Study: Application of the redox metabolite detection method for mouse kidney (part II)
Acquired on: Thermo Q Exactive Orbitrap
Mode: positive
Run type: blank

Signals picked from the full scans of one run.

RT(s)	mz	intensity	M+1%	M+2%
650	239.128	2.6e4	-	-
650	125.107	2.5e4	-	-
653	163.112	3.3e4	-	-
653	169.086	3.3e4	-	-
653	129.091	3.3e4	-	-
653	252.123	3.2e4	-	-
653	576.410	3.1e4	-	-
653	263.910	2.9e4	-	-
653	313.175	2.8e4	-	-
653	149.060	2.5e4	-	-
653	473.320	2.5e4	-	-
653	378.901	2.1e4	-	-
655	206.067	3.4e4	-	-
655	127.112	3.3e4	-	-
655	191.111	3.0e4	-	-
655	438.378	2.9e4	-	-
655	137.060	2.6e4	-	-
655	130.086	2.5e4	-	-
655	171.959	2.1e4	-	-
657	98.984	3.4e4	-	-
657	185.117	3.1e4	-	-
657	488.358	3.0e4	-	-
657	300.201	3.0e4	-	-
657	371.101	2.7e4	-	-
657	130.050	2.4e4	-	-
657	685.202	2.4e4	-	-
657	285.200	2.2e4	-	-
657	196.105	2.1e4	-	-
659	173.165	3.3e4	-	-
659	532.384	3.2e4	-	-
659	174.112	2.7e4	-	-
659	153.139	2.6e4	-	-
659	300.884	2.5e4	-	-
659	222.884	2.0e4	-	-
661	262.143	3.1e4	-	-
661	145.122	2.6e4	-	-
663	158.986	2.9e4	-	-
663	156.102	2.7e4	-	-
663	297.058	2.6e4	-	-
663	210.112	2.5e4	-	-
663	251.046	2.3e4	-	-
666	414.849	2.9e4	-	-
666	145.985	2.7e4	-	-
666	379.901	2.6e4	-	-
666	200.201	2.4e4	-	-
666	74.060	2.2e4	-	-
668	229.235	2.8e4	-	-
668	375.937	2.6e4	-	-
668	194.154	2.6e4	-	-
668	327.078	2.5e4	-	-
670	173.136	3.3e4	-	-
670	170.925	3.3e4	-	-
670	336.105	3.2e4	-	-
670	198.949	2.9e4	-	-
670	138.091	2.9e4	-	-
670	220.177	2.9e4	-	-
670	169.086	2.9e4	-	-
670	417.238	2.9e4	-	-
670	296.926	2.7e4	-	-
670	438.378	2.6e4	-	-
670	399.891	2.6e4	-	-
670	150.027	2.4e4	-	-
672	268.103	3.3e4	-	-
672	332.999	3.0e4	-	-
672	290.268	3.0e4	-	-
672	758.220	3.0e4	-	-
672	117.102	2.8e4	-	-
672	139.075	2.6e4	-	-
672	378.867	2.6e4	-	-
672	437.345	2.4e4	-	-
672	359.196	2.2e4	-	-
674	280.898	3.2e4	-	-
674	137.060	3.0e4	-	-
674	168.123	3.0e4	-	-
674	297.217	2.2e4	-	-
677	221.074	2.1e4	-	-
679	118.068	2.8e4	-	-
679	312.167	2.7e4	-	-
679	283.165	2.6e4	-	-
679	223.096	2.4e4	-	-
679	121.101	2.3e4	-	-
681	116.053	3.1e4	-	-
681	239.127	2.9e4	-	-
681	129.091	2.8e4	-	-
681	465.376	2.4e4	-	-
683	284.149	3.1e4	-	-
683	375.937	3.0e4	-	-
683	378.902	3.0e4	-	-
683	145.985	2.7e4	-	-
685	339.131	3.0e4	-	-
685	268.103	2.8e4	-	-
685	168.138	2.5e4	-	-
687	156.149	3.2e4	-	-
687	404.859	3.2e4	-	-
687	137.060	3.1e4	-	-
687	209.165	3.0e4	-	-
687	399.891	2.9e4	-	-
687	371.101	2.6e4	-	-
687	121.966	2.1e4	-	-
690	180.102	3.3e4	-	-
690	194.154	3.1e4	-	-
690	452.880	3.1e4	-	-
690	215.164	2.7e4	-	-
690	476.198	2.6e4	-	-
690	174.112	2.4e4	-	-
692	234.148	3.2e4	-	-
692	187.144	3.2e4	-	-
692	183.138	3.1e4	-	-
692	359.196	3.0e4	-	-
694	185.117	3.4e4	-	-
694	290.269	3.2e4	-	-
694	612.181	2.9e4	-	-
694	147.080	2.6e4	-	-
694	550.217	2.3e4	-	-
696	221.153	3.2e4	-	-
696	131.162	3.0e4	-	-
696	209.165	2.8e4	-	-
696	172.958	2.7e4	-	-
696	488.357	2.6e4	-	-
696	170.925	2.2e4	-	-
696	380.874	2.0e4	-	-
698	165.054	3.2e4	-	-
698	186.185	3.2e4	-	-
698	456.845	2.8e4	-	-
698	203.955	2.5e4	-	-
698	297.960	2.3e4	-	-
700	166.097	3.3e4	-	-
700	300.201	3.2e4	-	-
700	414.849	3.1e4	-	-
700	186.160	2.7e4	-	-
700	296.926	2.6e4	-	-
703	127.112	3.4e4	-	-
703	439.220	3.0e4	-	-
703	130.086	2.9e4	-	-
703	280.899	2.4e4	-	-
703	314.146	2.2e4	-	-
705	375.937	3.3e4	-	-
705	465.377	2.9e4	-	-
707	408.272	3.1e4	-	-
707	488.358	2.9e4	-	-
707	332.005	2.9e4	-	-
709	148.025	2.7e4	-	-
709	78.956	2.2e4	-	-
709	297.058	2.0e4	-	-
711	169.086	3.3e4	-	-
711	185.117	2.5e4	-	-
711	139.075	2.1e4	-	-
711	218.138	1.8e4	-	-
714	199.930	3.4e4	-	-
714	218.974	3.3e4	-	-
714	280.104	3.2e4	-	-
714	117.102	3.0e4	-	-
714	256.175	2.7e4	-	-
714	181.122	2.6e4	-	-
714	216.906	2.4e4	-	-
716	163.112	2.9e4	-	-
716	223.096	2.7e4	-	-
716	308.279	2.5e4	-	-
716	415.211	2.1e4	-	-
718	263.910	3.3e4	-	-
718	239.127	2.8e4	-	-
718	165.091	2.7e4	-	-
718	128.070	2.7e4	-	-
718	550.217	2.6e4	-	-
718	142.086	2.6e4	-	-
720	332.162	3.4e4	-	-
720	118.068	3.1e4	-	-
720	125.038	2.8e4	-	-
720	130.050	2.8e4	-	-
720	182.190	2.7e4	-	-
720	296.918	2.5e4	-	-
720	156.149	2.4e4	-	-
720	532.384	2.2e4	-	-
722	160.181	3.3e4	-	-
722	138.091	3.2e4	-	-
722	189.148	3.0e4	-	-
722	189.123	2.9e4	-	-
724	312.167	2.6e4	-	-
724	252.123	2.4e4	-	-
724	131.085	2.3e4	-	-
724	539.163	1.9e4	-	-
727	612.182	3.1e4	-	-
727	256.263	3.0e4	-	-
727	210.112	3.0e4	-	-
727	438.378	2.8e4	-	-
727	452.880	2.8e4	-	-
727	203.955	2.6e4	-	-
729	131.162	3.3e4	-	-
729	141.138	3.1e4	-	-
729	285.200	2.9e4	-	-
729	303.902	2.9e4	-	-
729	576.410	2.9e4	-	-
729	499.204	2.8e4	-	-
729	166.097	2.6e4	-	-
729	371.101	2.4e4	-	-
731	206.067	3.4e4	-	-
731	136.105	3.3e4	-	-
731	418.893	3.1e4	-	-
731	465.376	2.4e4	-	-
731	330.336	2.3e4	-	-
